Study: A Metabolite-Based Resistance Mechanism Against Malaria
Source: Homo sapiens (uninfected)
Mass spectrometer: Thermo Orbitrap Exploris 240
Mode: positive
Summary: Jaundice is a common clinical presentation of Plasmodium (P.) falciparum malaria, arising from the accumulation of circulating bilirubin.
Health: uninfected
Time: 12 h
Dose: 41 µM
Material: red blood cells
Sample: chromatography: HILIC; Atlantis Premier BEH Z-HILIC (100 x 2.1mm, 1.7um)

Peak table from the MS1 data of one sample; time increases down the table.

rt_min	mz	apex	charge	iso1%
17.29	840.1652	1.3e5	-	-
17.29	794.5248	1.3e5	-	-
17.29	798.8934	1.2e5	-	-
17.29	846.9399	1.2e5	-	-
17.29	801.4725	1.2e5	-	-
17.29	149.9525	1.1e5	-	-
17.29	758.0495	1.1e5	-	-
17.29	888.4689	9.9e4	-	-
17.29	352.2452	7.9e4	-	-
17.29	720.4763	7.7e4	-	-
17.31	894.0542	2.9e5	-	-
17.31	759.2009	2.7e5	-	-
17.31	844.3291	2.2e5	-	-
17.31	794.7353	2.0e5	-	-
17.31	838.7765	1.8e5	3	108
17.31	888.2919	1.7e5	-	-
17.31	192.9758	1.4e5	-	-
17.31	894.6411	1.4e5	-	-
17.31	895.5817	1.3e5	-	-
17.31	805.6859	1.2e5	-	-
17.31	798.7364	1.2e5	-	-
17.31	847.2181	1.0e5	-	-
17.31	849.5534	9.9e4	-	-
17.31	890.1746	9.5e4	-	-
17.31	798.7891	9.1e4	-	-
17.31	896.4063	9.1e4	-	-
17.31	115.0864	5.7e4	-	-
17.32	885.6317	2.2e5	-	-
17.32	794.8934	1.9e5	-	-
17.32	891.3518	1.7e5	1	85
17.32	896.5820	1.5e5	-	-
17.32	850.4468	1.5e5	-	-
17.32	896.8761	1.3e5	-	-
17.32	758.4004	1.0e5	-	-
17.32	844.1640	9.5e4	-	-
17.32	793.9983	9.0e4	-	-
17.32	839.3870	7.8e4	3	203
17.34	721.3347	3.4e5	-	-
17.34	802.1543	1.9e5	-	-
17.34	723.4306	1.7e5	-	-
17.34	839.0525	1.5e5	-	-
17.34	840.8330	1.5e5	-	-
17.34	758.5511	1.2e5	-	-
17.34	885.7982	1.2e5	-	-
17.34	857.0674	1.1e5	-	-
17.34	850.2244	1.1e5	-	-
17.34	802.4699	9.7e4	-	-
17.35	890.4108	4.2e5	-	-
17.35	837.1080	2.0e5	-	-
17.35	843.2755	2.0e5	-	-
17.35	838.1643	1.3e5	-	-
17.35	802.6799	1.2e5	-	-
17.35	721.0963	1.1e5	-	-
17.35	857.8692	9.8e4	-	-
17.35	850.0548	7.4e4	3	188
17.35	614.1617	6.7e4	-	-
17.37	893.8773	2.3e5	-	-
17.37	846.9945	1.9e5	-	-
17.37	847.1073	1.3e5	-	-
17.37	895.2887	1.1e5	-	-
17.37	793.3159	8.2e4	-	-
17.37	886.4658	8.1e4	-	-
17.37	894.9367	5.9e4	-	-
17.38	896.7012	1.3e5	-	-
17.38	804.2573	1.3e5	-	-
17.38	795.0530	1.2e5	-	-
17.38	887.4657	1.0e5	-	-
17.38	839.4970	1.0e5	-	-
17.38	800.6840	9.4e4	-	-
17.38	857.9691	8.4e4	-	-
17.38	838.3302	6.2e4	-	-
17.40	797.6855	1.5e5	-	-
17.40	838.2755	1.3e5	-	-
17.40	798.8428	1.1e5	-	-
17.41	799.8930	8.9e4	-	-
17.41	887.2891	7.9e4	-	-
17.41	845.4390	6.5e4	-	-
17.41	892.7038	5.8e4	-	-
17.43	194.1171	3.1e5	-	-
17.43	846.8861	1.9e5	-	-
17.43	793.2081	6.1e4	-	-
17.44	90.0911	1.3e5	-	-
17.44	838.6062	7.7e4	-	-
17.44	69.0446	7.2e4	-	-
17.44	845.5505	6.4e4	-	-
17.49	88.0755	3.3e5	-	-
17.49	892.1753	5.9e4	-	-
17.51	117.1385	6.4e4	-	-
17.55	159.1490	6.7e4	-	-
17.57	143.1541	1.1e5	-	-
17.57	156.1493	8.4e4	-	-
17.58	157.1333	1.2e5	-	-
17.58	182.1649	1.2e5	-	-
17.60	116.1068	1.2e5	-	-
17.61	115.1228	5.6e5	-	-
17.61	184.1806	2.1e5	-	-
17.61	114.0911	1.5e5	-	-
17.61	167.1541	1.4e5	-	-
17.61	112.0949	6.9e4	-	-
17.63	113.1071	4.8e5	-	-
17.63	102.1275	3.0e5	-	-
17.63	194.1173	2.9e5	-	-
17.63	75.0933	6.6e4	-	-
17.63	144.1381	5.9e4	-	-
17.63	210.1962	5.4e4	-	-
17.68	72.0807	2.2e5	-	-
17.78	74.0955	2.9e5	-	-
17.95	171.1489	2.5e5	-	-
18.09	111.0915	5.1e5	-	-
18.16	113.1071	3.5e5	-	-
18.16	115.1227	2.7e5	-	-
18.28	115.1227	2.7e5	-	-
18.31	76.0391	2.4e5	-	-
18.34	194.1172	1.5e5	-	-
18.43	111.0915	4.9e5	-	-
18.45	75.0996	4.2e5	1	3
18.49	76.0391	2.4e5	-	-
18.62	194.1172	1.4e5	-	-
18.71	194.1171	1.4e5	-	-
18.79	76.0391	2.7e5	-	-
18.93	194.1171	1.6e5	-	-
18.97	74.0970	1.9e5	1	5
19.06	194.1171	1.4e5	-	-
19.14	194.1172	1.6e5	-	-
19.26	239.1485	4.3e5	-	-
19.36	194.1171	1.7e5	-	-
19.62	194.1172	1.7e5	-	-
19.76	194.1171	1.6e5	-	-
19.88	194.1171	1.8e5	-	-
